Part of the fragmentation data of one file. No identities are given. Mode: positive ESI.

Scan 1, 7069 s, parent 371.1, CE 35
strong (>30%): 315.1 327.1 343.9 347.9 352.4 353.3 355.3 359.2 370.8
medium (5-30%): 129.0 176.9 199.2 208.0 251.0 259.2 260.9 279.0 288.0 296.6 299.2 300.1 302.0 303.7 304.5 306.3 311.3 328.1 329.1 329.8 342.5 344.8 357.8 360.9 363.7 365.2 368.8

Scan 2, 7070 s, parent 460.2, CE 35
strong (>30%): 348.1 392.8 415.0 441.4 442.4
medium (5-30%): 210.1 217.1 250.3 275.8 281.2 302.2 305.8 324.2 327.4 345.4 346.0 365.7 369.8 377.6 378.3 384.0 384.8 385.9 388.0 395.0 400.0 401.7 403.0 404.0 412.3 415.9 418.8 421.8 447.2 448.3 460.0

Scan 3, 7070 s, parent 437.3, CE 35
strong (>30%): 303.2
medium (5-30%): 377.2
weak (<5%): 231.0 259.0 304.2

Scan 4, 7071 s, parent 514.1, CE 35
strong (>30%): 334.1 379.9
medium (5-30%): 199.9 205.9 246.0 248.0 260.0 260.9 262.0 274.0 277.9 286.1 290.0 304.0 316.0 324.0 332.1 333.5 381.9 453.3 468.1
weak (<5%): 169.9 188.0 223.8 234.1 250.1 303.4 321.8 348.0 352.0 370.0 386.7 399.7 437.4 438.1 495.2

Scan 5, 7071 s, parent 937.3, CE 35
strong (>30%): 919.6
medium (5-30%): 780.7 868.4 917.3 918.9 920.8 921.9 922.9 924.3
weak (<5%): 379.8 547.1 576.4 638.6 758.6 759.4 773.9 774.5 775.3 807.0 852.3 856.9 862.7 865.8 875.2 892.7 894.3

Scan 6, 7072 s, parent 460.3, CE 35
strong (>30%): 378.1 397.0 415.2 442.4 460.2
medium (5-30%): 213.0 261.1 264.0 288.1 305.0 306.8 318.8 328.1 333.0 336.3 340.2 345.4 381.9 383.2 386.9 392.4 396.4 401.7 403.2 404.1 416.1 417.0 417.9 431.9 435.2 443.4 445.0 448.3 448.9 450.9 453.8

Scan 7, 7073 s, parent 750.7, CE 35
strong (>30%): 354.3 422.3 440.3 467.2 468.4 475.4 485.4 565.6 622.1 661.4 665.4 666.2 733.0 738.9
medium (5-30%): 240.4 260.3 308.4 309.4 315.1 325.6 337.4 353.0 371.2 388.5 421.3 432.6 450.2 457.3 469.4 476.5 486.4 508.7 616.0 662.5 676.4 733.7

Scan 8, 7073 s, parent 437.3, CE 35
strong (>30%): 303.2
weak (<5%): 231.1 259.1 304.1 377.2

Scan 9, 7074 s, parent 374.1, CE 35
strong (>30%): 302.1 314.2 317.3 330.9 332.3 349.8 350.9 355.4 356.3 359.3
medium (5-30%): 187.1 188.9 191.9 233.8 241.6 258.1 281.9 284.2 285.2 286.2 290.0 298.6 303.9 310.0 312.0 313.1 316.0 318.5 328.4 333.0 345.7 357.2 358.4 367.1 369.1 370.7

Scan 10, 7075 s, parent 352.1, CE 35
strong (>30%): 282.1 333.5 334.3
medium (5-30%): 217.1 224.0 235.2 245.5 248.0 261.6 274.1 276.0 277.7 279.4 284.3 289.8 293.8 294.6 296.3 298.6 308.3 309.7 311.3 323.9 325.8 327.0 328.9 335.2 336.8 339.6 340.6 342.8 344.2 345.6 349.8 351.8
weak (<5%): 292.9

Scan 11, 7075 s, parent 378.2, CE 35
strong (>30%): 322.0
medium (5-30%): 247.8 265.8 287.8 305.7 308.3 316.1 333.1 334.0 334.9 349.9 355.1 359.7 360.4 361.4 363.3 366.6 378.0
weak (<5%): 184.1 233.9 244.1 246.2 260.3 286.1 291.4 302.0 303.9 309.6 312.6 317.7 320.1 349.1 351.0 352.1 364.9 368.8

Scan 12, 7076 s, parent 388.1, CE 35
strong (>30%): 204.9 270.4 331.2 369.3
medium (5-30%): 175.0 229.0 262.0 271.3 274.2 312.4 313.6 314.5 316.2 329.5 332.4 344.2 364.8 365.9 370.2 378.8 383.8 388.1
weak (<5%): 215.4 232.9 272.2 296.1 303.9 311.4 317.2 318.5 322.2 323.3 334.4 346.5 370.9 384.6

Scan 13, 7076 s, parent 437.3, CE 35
strong (>30%): 303.2
weak (<5%): 231.2 259.2 377.3

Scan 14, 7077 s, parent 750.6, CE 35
strong (>30%): 467.2 475.4 485.3 565.6 661.5 665.6 733.3
medium (5-30%): 308.3 309.3 325.0 343.2 353.1 354.3 355.2 371.3 388.3 405.2 422.2 439.4 440.4 450.3 457.5 468.3 508.7 613.6 622.0 622.6 656.9 662.5 666.7 676.5 683.1 732.5 734.6 738.8 741.4

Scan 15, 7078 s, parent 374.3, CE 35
strong (>30%): 333.1 350.9
medium (5-30%): 219.3 233.7 247.0 258.0 261.8 268.1 282.1 284.2 288.3 294.1 296.2 298.0 301.9 303.3 304.2 306.4 314.0 314.7 316.0 316.9 318.1 329.4 330.2 331.2 332.2 335.1 346.0 346.9 349.3 356.3 359.0 360.3 363.7 365.1

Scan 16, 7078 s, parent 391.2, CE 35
strong (>30%): 319.1 367.2 368.5 373.2
medium (5-30%): 149.1 241.2 247.4 250.8 261.0 262.6 263.5 279.9 280.6 283.1 315.0 316.2 317.1 328.2 330.9 334.8 335.9 347.3 348.5 349.4 350.1 353.3 361.2 364.9 365.8 370.9 372.6 376.5 379.5 381.9 387.6 391.6

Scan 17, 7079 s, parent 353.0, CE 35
strong (>30%): 282.2 330.0
medium (5-30%): 275.1 277.0 277.6 283.3 309.2 311.0 312.0 326.4 328.2 334.5 335.4 341.4 346.6 347.5 350.9 353.2
weak (<5%): 183.0 215.1 224.9 240.1 243.0 266.0 269.6 271.3 289.0 293.1 295.3 308.0 317.3 324.9 333.1 336.3 337.3 343.9

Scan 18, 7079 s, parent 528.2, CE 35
strong (>30%): 394.0 468.1
medium (5-30%): 259.9 307.9 324.2 334.1 361.9 381.9 383.9 393.3 510.2 518.6
weak (<5%): 173.9 230.0 257.9 274.1 363.9 392.0 408.1 410.2 438.1 452.3 460.9 467.1 484.4 485.5 509.2 511.1 512.3 516.0

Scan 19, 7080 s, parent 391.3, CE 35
strong (>30%): 281.0 318.4 346.9 373.2 381.1
medium (5-30%): 135.1 149.0 171.2 177.0 229.9 241.3 244.9 256.3 270.9 279.1 297.2 309.1 317.2 327.0 331.5 333.0 335.3 336.8 347.8 349.0 350.0 362.8 365.0 368.5 374.3 376.2 379.6 384.7 385.8 386.6 389.1

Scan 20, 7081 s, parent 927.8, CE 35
strong (>30%): 531.4 747.6 778.7 852.1 853.9 858.5 907.9 915.7 919.1 922.8
medium (5-30%): 341.3 461.4 557.6 579.7 618.4 633.0 668.3 674.7 684.6 693.6 700.9 713.0 717.5 735.9 740.1 741.4 758.6 768.3 798.1 805.8 808.2 856.2 861.0 884.4 901.4 924.0

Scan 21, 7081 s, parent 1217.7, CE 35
strong (>30%): 810.0 922.7 1076.0 1124.3 1125.9 1131.1 1199.3 1202.3 1203.0
medium (5-30%): 453.2 632.5 728.5 746.5 958.7 971.8 1009.6 1010.4 1018.8 1041.7 1043.7 1091.2 1125.3 1139.0 1144.1 1144.9 1145.7 1146.4 1148.3
weak (<5%): 389.3 400.5 843.0

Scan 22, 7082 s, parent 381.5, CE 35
strong (>30%): 246.9 262.0 275.2 286.7 291.2 310.2 317.1 336.2 337.9 339.7 352.4 353.0 357.9 363.0 364.0
medium (5-30%): 172.9 235.1 249.0 253.1 263.0 292.1 293.1 295.1 305.0 307.1 308.1 308.9 320.9 323.1 324.1 326.2 328.8 329.6 354.5 366.9 372.0

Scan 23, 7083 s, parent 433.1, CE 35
strong (>30%): 284.7 320.9 323.0 365.6 387.9 391.9 406.2 414.7 415.3 416.2 418.4 423.9 425.3 428.7
medium (5-30%): 209.0 210.8 305.1 319.0 326.3 343.1 344.8 355.5 359.3 362.4 366.5 368.7 371.7 377.4 379.0 380.5 381.7 389.1 390.0 398.6 407.5 413.8

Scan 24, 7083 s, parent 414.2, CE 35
strong (>30%): 301.2 325.9 326.9 340.0 357.8 369.1 370.2 371.0 373.2 388.4 396.0 397.2
medium (5-30%): 201.9 240.1 249.5 280.1 296.1 301.9 322.1 338.1 341.1 341.9 343.1 344.1 344.9 358.8 375.7 376.7 385.9 390.8 394.2 399.2 403.9 405.4 412.4 413.9

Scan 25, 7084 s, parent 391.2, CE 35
strong (>30%): 251.2 262.8 281.7 297.3 312.2 318.2 330.1 332.7 335.3 346.6 362.9 364.7 367.7 372.4 373.2 376.2 377.6 382.1
medium (5-30%): 175.1 235.2 241.0 246.9 248.5 277.3 280.5 301.0 319.0 321.9 328.2 334.3 347.3 348.0 350.0 350.7 365.3 379.0

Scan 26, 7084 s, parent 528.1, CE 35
strong (>30%): 394.0 468.2
medium (5-30%): 259.9 324.1 333.9 361.9 382.1 384.0 410.2 509.6 510.4
weak (<5%): 169.9 229.9 257.7 274.1 291.9 363.9 383.0 392.1 399.3 400.0 408.0 438.0 439.3 471.3 511.3

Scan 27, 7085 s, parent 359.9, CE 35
strong (>30%): 149.0 202.1 270.1 288.5 297.7 299.4 302.7 304.4 315.3 316.4 332.0 341.4 342.4 354.9 357.6 359.7
medium (5-30%): 154.1 176.8 229.5 230.1 237.9 242.0 244.9 248.0 269.1 271.2 271.9 282.9 286.2 286.9 293.6 300.5 317.4 336.7 348.5 351.8

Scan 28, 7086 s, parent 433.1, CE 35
strong (>30%): 321.1 323.1 363.1 365.8 414.6 415.3 416.3 421.7 433.2
medium (5-30%): 132.9 173.1 275.0 287.2 291.1 304.3 310.2 319.0 320.3 339.8 348.7 350.6 361.0 363.7 372.0 373.9 374.8 376.2 377.0 388.2 389.9 391.1 406.7 407.7 409.1 413.3 424.9

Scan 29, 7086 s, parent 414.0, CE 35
strong (>30%): 279.1 280.1 301.2 326.0 354.0 358.1 370.9 388.7 391.0 395.2 396.2 414.0
medium (5-30%): 132.9 189.0 270.0 296.1 304.0 340.1 340.9 343.4 353.3 357.2 367.6 368.6 369.3 370.1 372.0 372.9 374.6 375.8 376.9 386.1 387.5 396.9 398.9 411.5

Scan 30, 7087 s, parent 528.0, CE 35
strong (>30%): 394.0 468.2
medium (5-30%): 334.0 362.0 391.9 392.9 509.2 510.2
weak (<5%): 229.6 260.0 274.0 322.9 324.2 364.0 382.0 383.4 384.1 407.8 410.1 453.3 483.4 486.0 512.9 518.0 527.9

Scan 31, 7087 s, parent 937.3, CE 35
strong (>30%): 919.4 921.4
medium (5-30%): 551.6 688.4 780.6 829.8 854.4 875.1 922.7 923.5 925.3
weak (<5%): 278.0 483.4 522.9 546.3 548.1 561.0 589.4 631.5 632.3 720.2 744.3 767.1 779.4 849.7 866.9 880.8 894.4 934.6

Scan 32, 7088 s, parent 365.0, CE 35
strong (>30%): 292.4 307.1 320.0 321.0 346.2 347.2 364.9
medium (5-30%): 140.0 204.7 231.9 239.2 244.0 245.1 245.9 247.1 249.2 251.0 275.1 276.9 277.8 290.1 291.2 294.1 296.0 302.0 305.3 306.2 311.1 321.9 323.2 334.5 338.7 339.9 340.9 351.8 357.1

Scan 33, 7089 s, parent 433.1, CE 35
strong (>30%): 415.4 416.3
medium (5-30%): 225.2 236.2 303.2 321.0 323.0 343.0 359.0 361.1 365.9 369.2 375.0 390.8 392.3 410.9 414.4 417.3 425.4
weak (<5%): 229.0 291.1 295.2 307.6 312.0 329.4 330.6 331.5 357.4 363.1 363.9 373.3 376.6 389.0 406.5 409.7 430.7

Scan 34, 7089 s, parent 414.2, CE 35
strong (>30%): 301.1 326.3 344.9 348.0 357.8 370.9 372.6 375.9 391.1 396.1 397.2 404.7 414.1
medium (5-30%): 188.8 238.7 249.1 260.1 272.3 279.0 287.2 302.2 304.8 337.5 340.8 341.9 343.9 352.0 354.3 358.9 359.7 369.1 370.2 386.2 387.9 393.8 399.2

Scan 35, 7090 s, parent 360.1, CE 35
strong (>30%): 234.0 284.0 288.1 316.1 332.0 341.3 342.2 350.6 360.0
medium (5-30%): 173.9 175.4 244.0 270.1 272.1 279.0 280.2 282.2 285.9 286.7 289.8 299.2 300.0 301.7 302.4 306.6 314.5 318.9 333.3 337.0 339.5 343.1 348.5 352.1 353.9 354.8 356.8

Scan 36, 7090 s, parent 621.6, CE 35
strong (>30%): 507.7 509.4 559.3 561.6 580.8 603.2 604.1
medium (5-30%): 291.4 323.3 343.1 347.2 393.3 411.3 414.2 445.1 460.5 487.3 493.2 503.2 504.7 537.8 538.5 543.2 544.8 547.2 552.8 555.2 557.3 560.1 565.6 577.3 601.0 604.9 610.0 611.6 613.0

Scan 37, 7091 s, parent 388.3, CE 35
strong (>30%): 215.8 270.1 271.3 332.2 361.2 370.1 371.2 388.0
medium (5-30%): 160.0 203.9 204.8 229.1 258.0 261.0 262.0 268.2 272.1 284.5 298.8 302.3 307.7 312.6 314.7 315.9 317.1 324.1 328.1 329.8 331.2 342.0 344.0 346.8 359.9 362.9 365.1 377.1

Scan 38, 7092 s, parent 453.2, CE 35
strong (>30%): 305.3 319.1 397.3 408.3 409.4 434.4 435.3 438.1 441.3 443.8
medium (5-30%): 217.2 284.9 294.4 303.3 304.5 308.4 313.1 327.0 332.4 338.2 361.2 364.0 380.4 388.9 393.4 395.3 396.2 410.3 411.9 429.4 430.2 439.1 443.2 444.8 447.7 453.3

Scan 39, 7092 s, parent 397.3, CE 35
strong (>30%): 118.9
medium (5-30%): 132.9 263.1 341.2 353.0 368.9 370.6 379.5 396.9
weak (<5%): 114.9 171.2 175.1 217.0 247.3 257.1 271.8 288.0 305.7 309.0 310.3 321.2 323.3 325.0 333.3 336.7 337.5 351.1 355.3 356.2 357.1 373.4 374.1 378.6 380.2 382.4 388.6

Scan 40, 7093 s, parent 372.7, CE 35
strong (>30%): 298.3 348.9 354.2 355.2 372.8
medium (5-30%): 217.8 226.0 233.1 262.3 267.9 280.3 296.2 299.7 300.8 301.8 303.0 304.8 308.2 310.0 313.2 313.9 315.1 316.1 317.1 327.9 328.8 329.5 330.9 333.0 335.0 343.6 356.2 357.4 359.2 362.8 370.7
